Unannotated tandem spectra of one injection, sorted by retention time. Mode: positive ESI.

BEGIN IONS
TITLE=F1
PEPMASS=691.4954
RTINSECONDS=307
115.0376 54
133.0822 54
182.0565 75
225.0995 61
263.2384 42
329.1187 52
337.1126 77
337.1654 38
364.1917 38
365.1313 47
389.0587 42
416.1689 47
445.3488 59
452.2327 47
479.3332 73
483.1128 49
548.1849 45
561.3759 68
622.0125 38
625.4586 54
630.3230 47
631.4238 73
632.4596 45
637.4048 40
655.4805 54
666.9193 54
688.4208 103
691.4952 999
END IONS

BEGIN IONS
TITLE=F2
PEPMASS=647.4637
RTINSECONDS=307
138.0053 39
177.1129 48
189.1608 52
206.1401 98
334.0598 45
337.1055 999
387.2391 45
454.2726 48
477.3402 36
480.7421 50
481.7437 41
491.1635 43
492.3308 36
518.1745 38
562.4125 34
585.2143 43
603.5184 47
613.3538 41
628.4735 66
644.3766 52
644.4532 43
644.5381 41
644.5728 54
645.3361 57
645.3774 38
645.4271 36
645.4669 59
647.4711 758
END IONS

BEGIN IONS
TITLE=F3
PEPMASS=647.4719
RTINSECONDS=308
137.1042 82
155.0088 39
155.1052 57
159.0693 50
195.0953 62
227.1260 59
264.1128 46
267.1541 57
301.1216 46
303.1832 41
332.0915 48
337.0756 78
337.1066 999
338.1048 75
350.2583 39
371.0460 50
396.3833 43
407.1434 66
425.3535 41
483.3812 41
531.2884 59
580.9974 41
589.4451 43
644.0066 78
645.4175 64
645.8913 41
645.9416 41
647.4646 958
END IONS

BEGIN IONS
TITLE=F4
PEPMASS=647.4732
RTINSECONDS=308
195.1005 35
219.0901 42
247.2516 35
279.2403 37
325.2733 35
337.1035 752
338.1120 86
373.0381 28
374.3261 26
379.1162 23
385.2072 35
395.3033 25
426.7730 44
452.2312 34
453.7207 47
455.2342 48
557.3212 47
638.9017 42
644.0049 53
644.3845 31
644.5941 28
644.9588 25
645.0197 25
645.3171 47
645.4261 60
645.5657 35
647.4716 999
END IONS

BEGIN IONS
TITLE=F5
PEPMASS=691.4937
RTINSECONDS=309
142.0829 34
159.1079 40
199.1392 34
201.1081 53
232.8843 51
242.1966 54
279.1754 38
289.1602 48
337.1091 37
361.2278 30
363.1785 32
395.3698 40
437.1813 34
461.0453 37
480.3323 32
494.8221 32
510.4363 37
522.4749 40
525.4084 35
567.2600 38
571.2729 32
633.4160 40
645.4465 35
646.9329 42
660.9662 34
661.9102 37
689.4688 53
691.4982 999
END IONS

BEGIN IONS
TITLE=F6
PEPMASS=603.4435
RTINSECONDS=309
132.9000 24
140.0627 22
143.1011 32
199.0779 32
214.1425 28
249.1551 22
254.2081 31
277.2046 20
286.1440 45
349.2690 20
365.1311 29
389.3297 20
397.1978 22
435.2065 22
450.2631 47
485.3564 27
487.3256 23
519.3696 26
525.2365 42
543.2392 23
544.3572 29
568.2936 28
586.2342 31
600.3596 28
600.4165 37
601.3522 74
601.4379 96
603.4448 999
END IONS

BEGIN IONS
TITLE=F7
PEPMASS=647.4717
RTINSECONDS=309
139.0713 35
159.0241 25
221.1132 21
221.1370 34
257.1347 33
265.1644 32
293.1492 22
293.2064 23
333.2804 24
335.2436 28
337.1050 549
338.1048 60
367.1656 36
408.2820 24
481.3435 43
539.2936 26
545.8215 29
581.2504 32
619.0873 28
622.0491 24
627.4736 29
643.5927 25
643.9962 56
644.2768 24
645.4085 30
645.4634 38
645.5591 29
647.4728 999
END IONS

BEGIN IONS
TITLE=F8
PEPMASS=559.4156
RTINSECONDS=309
127.1081 28
164.0810 33
227.1132 33
308.2322 40
331.1385 30
343.3059 30
363.1497 40
365.1637 28
375.7391 40
397.1434 27
409.2203 33
430.3075 34
470.9267 45
501.3585 25
506.0016 24
515.0023 28
527.4035 27
541.2281 46
555.6641 55
556.3057 37
556.3391 31
556.3998 24
557.3315 28
557.3799 73
559.4180 999
END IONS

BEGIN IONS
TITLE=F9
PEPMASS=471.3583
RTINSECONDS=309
123.1152 59
131.0820 82
171.0952 42
175.1362 57
177.1277 53
188.1509 40
209.1095 55
291.2691 42
309.2681 51
327.2477 51
334.1529 42
350.1782 51
359.8119 48
365.3172 42
383.3234 67
383.3893 55
421.3437 53
423.3282 55
425.3482 44
428.2230 40
453.3361 600
454.3525 131
457.0574 78
468.3792 40
468.8535 74
469.2909 46
469.3388 59
471.3569 999
END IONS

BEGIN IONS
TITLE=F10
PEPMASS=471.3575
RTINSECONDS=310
121.0600 333
153.0528 347
161.1162 362
177.1573 449
178.9107 376
185.1306 333
215.1805 290
245.1907 478
272.1770 304
302.0625 260
310.2667 260
315.1271 376
329.2162 362
341.2581 246
354.2878 376
365.2741 333
383.3311 796
409.3024 420
425.3463 666
426.3413 637
427.3605 376
433.3047 347
437.3575 347
451.3615 318
453.3341 999
469.3501 535
469.3830 304
469.8529 391
END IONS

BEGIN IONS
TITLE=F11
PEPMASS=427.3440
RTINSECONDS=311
81.0633 51
110.0730 48
111.1148 67
181.1140 55
183.1064 58
187.1551 51
229.0337 39
263.2314 37
269.2215 51
275.1778 37
285.2547 48
299.1836 78
359.3014 74
367.3248 46
409.2923 44
427.3424 999
END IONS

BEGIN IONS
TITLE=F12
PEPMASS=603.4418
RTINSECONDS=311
100.0729 40
166.0556 40
197.1995 49
198.1266 36
255.2035 36
291.1678 47
307.7104 57
333.2784 34
353.2047 38
363.2531 41
365.1318 34
379.2956 55
387.1730 34
423.3253 45
427.4779 43
429.2867 34
500.3818 38
503.1957 55
539.6158 43
543.2074 40
560.2979 53
581.2817 34
583.3637 57
600.3608 87
600.4260 66
601.3934 45
601.4316 41
603.4412 999
END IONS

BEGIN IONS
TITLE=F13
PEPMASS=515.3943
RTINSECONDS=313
139.9647 51
155.0247 35
165.0901 35
194.9389 42
202.0754 77
264.2419 49
264.9293 37
282.2806 37
314.1380 49
321.2010 35
379.3508 62
387.1797 44
443.3141 55
463.2505 64
479.3373 35
512.3950 82
515.3927 999
END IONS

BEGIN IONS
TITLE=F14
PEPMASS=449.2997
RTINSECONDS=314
134.9586 63
175.1153 54
176.1490 63
182.9547 63
184.9499 54
186.9521 81
202.1665 57
231.1754 66
239.1447 54
256.1771 81
271.2410 90
293.1428 69
340.2905 54
341.3314 60
370.3035 72
398.3160 108
401.2529 63
411.2292 66
413.1836 93
413.2151 117
413.2397 226
415.2315 69
427.2029 57
446.3001 75
447.2456 81
447.3107 126
447.3495 114
449.3029 999
END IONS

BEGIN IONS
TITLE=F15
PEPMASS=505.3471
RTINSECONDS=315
102.0654 57
116.9498 69
121.0964 67
188.0654 50
211.0436 62
213.0696 55
225.0967 59
243.1997 42
291.2480 59
315.2886 45
332.2525 42
367.2719 64
380.1368 50
435.4063 52
445.0942 59
446.2513 45
450.3569 45
453.2979 59
463.2635 64
468.3293 47
472.9371 40
481.1927 42
485.3032 40
494.3506 77
502.3814 97
503.3313 59
503.3810 84
505.3467 999
END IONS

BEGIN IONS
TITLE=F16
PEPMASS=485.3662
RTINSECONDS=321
153.1625 100
154.0852 121
162.0646 97
168.9390 59
191.1019 90
206.1911 66
215.9584 104
254.9317 62
261.1308 55
334.0494 69
337.1251 111
377.1475 59
393.3183 62
419.0922 76
426.2868 73
446.0784 73
466.3169 55
466.3969 114
467.3950 80
469.4119 83
482.3313 97
483.2884 83
483.3741 90
485.3605 999
END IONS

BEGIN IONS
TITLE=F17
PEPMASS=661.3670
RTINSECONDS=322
156.1064 59
156.9859 59
207.1055 57
209.1156 65
229.1627 68
239.0724 74
244.1699 65
301.0515 71
307.2378 62
336.6895 76
337.1022 999
347.2555 170
348.2875 74
368.3337 54
391.3057 62
421.2232 54
424.7307 82
431.3044 62
466.2972 62
494.4971 82
505.3805 65
522.5251 54
523.2898 65
602.4033 91
651.9825 85
658.4889 62
659.4398 57
659.4839 82
END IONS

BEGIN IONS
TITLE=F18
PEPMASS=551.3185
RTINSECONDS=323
157.0121 34
161.1307 34
217.1060 40
219.1136 40
233.0979 54
274.1449 41
309.2348 32
310.2779 32
313.0446 38
315.0544 46
337.1003 40
363.2753 41
371.0930 28
375.1778 26
430.9944 31
449.2530 57
471.2765 32
477.2364 29
478.3300 38
487.8906 29
492.3113 49
494.2501 63
500.9705 34
515.3337 46
548.3769 47
549.3696 74
549.4847 31
551.3193 999
END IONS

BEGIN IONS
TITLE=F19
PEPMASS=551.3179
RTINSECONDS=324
99.0401 93
131.0645 52
179.0788 49
203.1773 72
253.2509 49
298.3504 72
301.1593 98
337.0954 110
357.0880 52
385.1602 81
398.8336 61
407.3462 55
411.0020 49
417.2088 49
447.1130 75
449.2529 75
474.8891 64
495.2204 81
495.2542 75
500.5384 81
505.3314 75
545.1272 101
548.0579 55
548.3548 107
549.2965 191
549.3652 127
549.4224 70
551.3204 999
END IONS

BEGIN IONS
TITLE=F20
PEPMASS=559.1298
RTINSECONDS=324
117.0900 36
144.0828 32
171.1059 50
207.0331 26
207.0616 28
219.0655 37
277.9208 25
285.1263 23
286.0070 30
287.0232 28
298.0766 28
298.8310 21
299.0976 22
299.1276 25
311.3031 28
355.0683 33
358.0780 29
359.2157 26
373.0962 58
373.9861 23
374.0898 45
375.0145 22
409.2406 29
425.2352 37
510.1844 24
549.1206 49
557.2802 43
559.1311 999
END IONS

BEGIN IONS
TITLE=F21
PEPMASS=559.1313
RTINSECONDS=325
165.0215 13
191.0005 12
207.0302 11
224.0632 27
225.0624 30
226.0545 15
267.1616 13
281.1302 12
283.0567 13
301.0565 16
355.0663 25
357.0673 18
358.0714 11
365.1928 13
371.1010 24
372.0989 25
373.0981 37
374.1055 17
376.0872 23
386.9381 12
453.2536 14
475.2899 10
501.3595 11
517.2905 11
528.9282 12
556.2630 10
557.3339 15
559.1312 999
END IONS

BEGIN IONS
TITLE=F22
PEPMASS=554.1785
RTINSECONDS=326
109.0313 87
131.0685 103
197.0990 78
223.0231 103
223.0616 553
224.0902 81
225.0447 334
281.0534 169
283.0477 112
285.0100 109
297.0774 147
299.0645 172
319.0780 81
355.0739 415
356.0690 262
356.1974 81
357.0694 178
371.1015 999
372.1022 265
373.1009 312
427.0736 81
445.1125 119
505.1007 100
551.3269 159
551.3790 256
551.6356 347
552.3282 103
552.3622 84
END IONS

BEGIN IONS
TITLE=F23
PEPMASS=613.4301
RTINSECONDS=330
213.1573 76
233.1499 86
252.1100 82
278.9876 92
283.1200 70
299.2567 73
337.1100 82
371.1113 63
371.2260 114
420.9350 108
435.3142 60
444.2286 70
459.0960 67
521.2906 155
527.5133 82
551.4268 67
568.4172 73
574.1909 57
578.4777 57
596.5461 92
607.8087 67
610.3702 63
610.5644 162
610.8325 136
611.4086 67
611.5685 70
611.9151 168
613.4322 999
END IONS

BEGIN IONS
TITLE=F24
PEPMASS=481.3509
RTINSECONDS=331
155.9797 39
165.0193 43
177.0881 66
189.0868 136
217.2138 59
229.1235 45
260.1838 45
281.1888 48
291.9838 36
313.8513 43
327.9447 52
337.1975 43
337.2701 36
340.9940 57
349.9935 45
392.9931 36
431.0481 57
434.2610 45
449.0521 54
454.0692 41
455.1146 41
461.2529 39
463.0426 66
465.0439 50
466.1776 39
478.3211 45
479.3468 73
481.3485 999
END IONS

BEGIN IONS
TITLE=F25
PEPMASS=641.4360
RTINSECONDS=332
89.0542 72
137.0104 95
156.1402 63
160.9771 66
173.9442 60
186.1200 69
217.0748 55
217.1176 83
219.1752 66
279.1952 57
365.1323 72
365.1806 72
367.1640 80
373.3752 60
391.3010 77
423.3323 103
427.3200 72
462.0291 55
531.3317 57
557.3763 63
565.3402 60
575.3054 72
586.3826 75
593.5550 72
638.1400 63
639.4214 89
639.6074 89
641.4343 999
END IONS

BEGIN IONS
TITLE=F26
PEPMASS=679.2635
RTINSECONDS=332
163.0696 57
171.0433 48
211.1420 69
237.0903 48
241.1090 39
269.1388 60
301.1385 48
328.1204 55
337.1047 465
338.1095 89
342.1028 41
365.1326 999
366.1363 298
367.1435 57
383.3098 46
433.3387 60
437.1784 44
441.2557 44
488.2662 44
539.5089 57
601.2196 44
601.6595 80
626.3862 44
639.3181 46
675.4808 46
676.7408 57
677.4170 55
677.4916 85
END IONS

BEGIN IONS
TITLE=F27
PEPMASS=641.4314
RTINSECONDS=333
99.0775 44
121.0089 42
126.0190 51
152.9991 70
175.1378 59
189.1233 48
201.1057 46
234.1752 46
262.9975 42
270.0728 46
293.2218 44
303.2030 57
306.1561 62
311.2857 44
337.1106 75
391.3021 99
395.3266 46
427.2482 68
447.2794 42
475.0194 46
476.2779 57
476.3106 44
477.3270 51
575.0282 44
638.3599 103
638.6068 68
639.4761 68
641.4345 999
END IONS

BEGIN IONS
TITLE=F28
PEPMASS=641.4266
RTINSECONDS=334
108.0783 72
129.0591 88
137.1265 75
236.0073 93
262.1153 47
280.1103 47
302.6967 72
325.2037 72
328.9495 67
333.7134 62
337.0986 91
338.1107 57
391.3023 91
392.2936 54
397.1594 67
450.7988 54
467.3465 49
505.4024 62
511.1978 54
540.4576 67
601.4438 49
611.4576 57
621.4071 52
622.6055 72
638.6082 132
639.4380 124
639.8875 88
641.4307 999
END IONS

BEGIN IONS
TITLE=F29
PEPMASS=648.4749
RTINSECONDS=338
87.0372 41
108.0797 69
119.0767 33
137.1015 97
166.1253 30
172.1247 28
175.1314 128
204.1476 33
233.1774 56
234.1736 47
262.1915 34
291.2209 33
336.9481 26
337.0589 45
337.1053 999
338.1072 121
339.1114 56
349.2578 40
353.1569 26
365.7292 25
389.3034 25
459.2801 25
483.3434 31
518.2288 27
557.4496 30
561.2719 28
645.4741 27
645.5912 62
END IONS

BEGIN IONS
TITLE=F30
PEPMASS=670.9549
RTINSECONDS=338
81.0654 92
140.9983 84
225.1050 117
337.1045 164
337.2756 101
338.1094 109
343.1255 101
353.1772 134
366.1337 96
369.1971 92
391.3154 117
393.3050 117
429.2288 105
497.3495 88
507.4120 126
562.5331 113
606.4432 96
610.2128 101
621.3945 88
635.2059 105
667.2037 155
667.7361 96
667.7971 201
668.1297 210
668.4730 281
668.7967 88
669.4354 134
670.9562 999
END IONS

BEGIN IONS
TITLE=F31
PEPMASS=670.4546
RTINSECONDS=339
112.0873 85
166.1240 82
177.1142 133
186.1243 88
199.1315 92
273.2038 88
316.7749 82
324.9880 82
353.7973 133
359.1361 112
363.7468 126
365.1443 122
389.2475 129
395.3797 88
401.1696 85
413.3817 99
465.2976 102
509.4423 116
561.9721 85
563.3516 133
607.0910 85
630.3372 85
644.5801 136
667.4570 163
667.4996 102
667.7828 211
668.4603 92
670.4528 999
END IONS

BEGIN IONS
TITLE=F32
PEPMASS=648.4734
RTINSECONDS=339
99.0754 25
117.0878 97
137.1074 32
173.1148 27
175.1316 160
186.1239 28
195.1497 25
233.0761 24
233.1915 32
243.0063 20
286.8989 20
289.1736 20
291.2129 52
309.2350 29
336.7783 22
337.0558 28
337.1048 999
338.1074 160
344.1750 25
358.2334 29
375.3079 20
383.1742 22
393.3025 25
425.3195 33
469.3401 22
547.3184 27
646.9585 20
END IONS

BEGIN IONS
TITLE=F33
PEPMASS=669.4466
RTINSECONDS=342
137.0036 150
147.1404 150
170.0350 111
183.2106 116
193.1510 121
194.0279 130
228.0572 140
234.1070 111
273.1857 125
279.2353 111
294.9047 106
345.3713 121
365.1407 294
371.2444 125
371.7863 106
391.3004 193
425.3475 150
448.9315 135
494.4971 198
551.9097 193
600.4196 121
643.5872 179
666.2108 164
666.4695 154
666.6387 125
667.4528 333
667.7853 314
669.4470 999
END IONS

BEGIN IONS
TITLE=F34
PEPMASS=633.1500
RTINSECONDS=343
146.1015 19
204.1311 16
221.1076 14
223.0609 22
250.9736 15
262.9470 13
267.1059 18
268.0005 15
283.0171 15
285.0151 20
291.2176 15
297.0765 18
301.0623 20
349.1693 23
349.2543 14
357.0658 68
371.0976 37
372.0986 21
373.1000 54
375.0725 13
375.0918 16
377.2280 16
390.1508 13
553.4712 22
583.4143 19
631.4233 16
631.5015 20
633.1502 999
END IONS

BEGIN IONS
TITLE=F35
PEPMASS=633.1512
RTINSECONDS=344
75.0393 8
80.9418 8
117.0855 12
167.0474 11
196.1458 7
223.0665 16
225.0601 13
233.1727 9
267.1640 8
281.0484 11
299.0841 10
301.0648 9
302.0678 16
346.0140 7
354.1035 7
355.0725 17
357.0627 28
358.0640 18
360.0282 11
371.1020 50
372.1019 28
373.1002 58
374.1043 22
376.1080 10
431.0865 9
432.0918 8
447.1170 25
633.1495 999
END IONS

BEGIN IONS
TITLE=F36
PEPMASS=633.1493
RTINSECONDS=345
99.1084 35
165.1315 51
175.0939 32
195.1470 38
203.1843 42
209.0066 32
223.0682 73
231.1541 40
233.1681 48
269.2203 37
279.2294 40
299.0669 97
336.7234 38
342.0222 35
355.0599 56
356.0698 49
359.0403 40
371.1008 62
373.1049 96
430.1058 32
448.1270 38
549.9029 34
553.3735 37
589.5693 37
627.6050 37
630.4526 61
631.4097 44
633.1479 999
END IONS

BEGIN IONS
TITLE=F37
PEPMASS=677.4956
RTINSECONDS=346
87.0387 72
97.0585 80
108.0797 190
109.0859 88
115.0720 75
117.0861 221
137.1029 171
175.1323 290
192.9560 66
204.1515 171
233.1717 182
239.0094 88
281.1301 88
291.2198 77
300.2162 80
309.1706 72
337.1002 878
338.1157 116
365.1368 999
366.1455 353
375.8148 75
407.2971 91
467.3152 69
486.4091 72
634.8464 72
635.1116 88
675.3823 94
675.5239 88
END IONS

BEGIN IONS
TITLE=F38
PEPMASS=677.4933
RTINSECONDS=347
108.0858 75
115.0720 77
116.0762 67
117.0866 256
118.0920 56
137.1056 123
138.0922 67
157.1196 73
159.0950 62
166.1205 82
175.1313 551
195.1496 69
204.1535 166
210.1183 67
211.0933 56
218.1014 54
233.1709 183
310.2248 60
337.1045 551
338.1130 161
347.2457 62
365.1356 999
366.1397 202
389.2803 60
415.2694 62
541.2312 56
673.7642 69
677.4874 105
END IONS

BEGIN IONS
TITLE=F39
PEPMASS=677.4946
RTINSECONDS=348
108.0849 84
115.0667 86
116.0733 58
117.0865 192
133.0801 84
137.1032 67
157.1146 54
166.1298 138
175.1311 256
191.1340 58
194.1522 58
204.1543 149
207.0933 54
217.1097 65
233.1675 170
235.1836 56
270.8627 60
291.7213 54
321.2392 77
337.1052 648
338.1019 93
365.1331 999
366.1227 56
366.1531 116
404.1746 56
506.1964 82
520.0888 58
541.3887 65
END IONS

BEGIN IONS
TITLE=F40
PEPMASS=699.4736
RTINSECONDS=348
211.0191 75
221.1026 66
223.0632 71
265.0597 54
293.1760 56
325.0706 63
337.1116 66
365.1203 59
371.0957 59
374.4260 49
381.1089 61
389.2495 61
418.2821 54
441.3311 54
485.1093 54
521.6892 52
572.2820 56
600.0211 54
632.2390 54
636.3638 59
662.5010 73
663.1894 71
696.4426 59
696.5585 59
696.9783 75
697.4911 66
697.5355 78
699.4753 999
END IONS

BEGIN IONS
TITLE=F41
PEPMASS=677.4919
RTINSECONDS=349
87.0394 92
99.0779 131
100.0814 69
108.0808 305
115.0770 64
116.0760 114
117.0874 444
117.1172 84
137.1049 166
162.9037 107
166.1249 179
175.1295 156
195.0900 69
204.1547 258
233.1752 67
234.1811 84
262.1933 77
291.2311 97
337.1072 682
338.1034 213
349.2534 102
365.1353 999
366.1429 298
368.2904 89
407.3246 89
463.3142 84
526.9791 67
677.4940 114
END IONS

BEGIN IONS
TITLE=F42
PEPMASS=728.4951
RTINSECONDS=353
108.0851 136
117.0884 108
157.1021 69
166.1254 62
173.1261 76
175.1343 168
215.1396 97
253.8396 129
302.7137 83
313.2365 65
318.2253 83
337.1042 999
338.1054 242
340.2389 72
422.2971 69
500.3842 74
505.3364 90
563.3848 97
657.4671 76
665.1547 74
675.3914 74
684.4114 65
686.4435 76
717.5260 83
724.9787 113
725.4528 108
725.5632 115
728.4981 791
END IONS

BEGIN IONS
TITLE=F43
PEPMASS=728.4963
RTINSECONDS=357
81.0268 61
99.0761 105
108.0816 84
115.0718 90
117.0872 188
137.1066 54
175.1323 247
195.1481 63
195.8077 79
204.1547 73
215.1486 52
234.1802 73
235.1597 69
273.1839 65
279.1918 56
298.8697 77
337.0953 71
338.1131 56
389.2519 102
434.3088 75
546.3736 63
634.6834 67
685.4333 84
725.4820 77
725.5337 130
725.5970 52
726.4843 71
728.4918 999
END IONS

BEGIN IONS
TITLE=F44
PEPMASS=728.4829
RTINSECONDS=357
81.0276 535
117.0870 785
137.1010 999
157.1208 500
166.1169 500
173.0845 571
175.1295 856
185.1157 981
206.1432 910
224.1644 571
262.1936 464
264.1842 464
273.1860 945
278.2132 500
322.2177 571
337.1042 624
356.9055 482
407.2897 464
443.6868 874
542.3763 517
583.1279 500
622.4268 606
646.7575 500
680.4321 731
708.0239 642
725.5024 588
725.5557 749
726.1702 482
END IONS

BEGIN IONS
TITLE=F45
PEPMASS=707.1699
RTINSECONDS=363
98.9152 28
117.1002 26
207.1345 34
223.0599 53
286.9978 35
299.0517 25
299.0799 79
300.0765 25
343.0150 25
355.0720 84
356.0647 25
357.0688 81
359.0588 25
361.0277 27
365.1354 94
366.1262 38
371.0968 71
372.1077 56
373.1027 30
374.1033 26
429.0990 39
431.0884 104
446.1216 55
447.1225 43
465.1200 26
522.1053 27
649.6793 31
707.1679 999
END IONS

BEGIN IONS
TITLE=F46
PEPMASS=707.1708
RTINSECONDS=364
184.0770 25
224.0681 27
225.0576 28
244.1622 35
286.0063 29
297.0804 24
300.0721 47
301.0917 37
337.1016 37
355.0717 60
356.0665 86
357.0679 45
358.0758 54
361.0270 28
365.1381 86
366.1433 25
371.0993 67
372.1057 67
373.0953 84
375.0978 31
430.0591 23
431.0872 37
445.1180 41
446.1212 29
447.1144 55
645.4571 26
689.4556 29
707.1700 999
END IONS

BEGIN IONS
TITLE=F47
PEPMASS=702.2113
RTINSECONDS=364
167.0594 214
207.0299 131
223.0621 243
224.0616 200
225.0431 146
281.0475 166
297.0914 183
299.0620 471
324.9055 94
341.0199 143
343.0027 157
355.0706 631
356.0681 420
357.0703 166
359.0249 223
360.0305 188
361.0305 94
371.0993 999
372.1051 400
373.0975 126
373.1186 177
429.0897 237
430.0962 223
431.0927 94
432.0827 100
445.1208 571
446.1205 223
448.0932 117
END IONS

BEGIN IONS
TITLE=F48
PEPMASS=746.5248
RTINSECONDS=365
87.0400 449
101.0936 350
115.0725 557
117.0869 666
157.1019 308
186.1235 799
215.1444 557
244.1640 333
244.8777 333
271.2231 341
273.1854 341
291.2128 325
331.7318 458
371.2408 500
389.2575 599
429.3757 391
430.3825 358
446.2802 433
447.2949 999
503.3112 366
505.3426 491
621.4188 550
677.4387 408
737.4998 441
742.5024 399
742.9963 708
743.4911 341
744.8376 416
END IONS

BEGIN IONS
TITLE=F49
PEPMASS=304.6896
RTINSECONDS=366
107.0652 285
116.9593 528
120.9620 314
130.9663 314
139.9847 485
150.9557 342
155.0144 357
161.1303 300
162.1024 357
175.9766 557
181.1025 442
187.1115 457
187.1582 285
191.8868 357
202.1390 314
203.0106 271
211.2054 285
247.0949 285
254.8972 285
265.1415 314
271.1698 285
272.1741 342
273.1877 342
280.8872 257
293.1840 385
294.1778 999
300.9062 314
303.1730 328
END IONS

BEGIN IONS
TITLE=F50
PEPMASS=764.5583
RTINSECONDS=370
87.0391 270
108.0806 279
115.0704 204
117.0888 874
137.1044 358
157.1220 325
166.1258 621
175.1317 973
176.1393 151
195.1445 164
204.1507 191
215.1416 181
233.1736 999
234.1806 168
238.7269 138
262.1968 148
291.2194 181
311.2328 141
320.2387 309
329.7505 118
337.1052 233
349.2542 95
407.2970 138
483.3527 138
559.4230 128
563.4293 108
761.5449 118
762.5499 122
END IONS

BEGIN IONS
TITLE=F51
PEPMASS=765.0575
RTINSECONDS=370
87.0393 133
99.0815 212
101.0918 200
108.0820 477
115.0728 573
117.0881 991
118.0918 127
137.1045 333
146.1117 104
157.1177 395
159.1367 104
166.1278 347
175.1089 127
175.1309 833
176.7846 104
204.1521 469
212.9863 110
215.1457 234
224.1690 260
231.1593 166
233.1736 999
234.1796 248
262.1945 330
349.2657 135
425.2826 155
483.3509 102
520.3719 93
657.4965 138
END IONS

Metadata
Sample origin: Homo sapiens
Acquired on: maXis
Material: feces
Clinical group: healthy
Title: DrugMetabolism
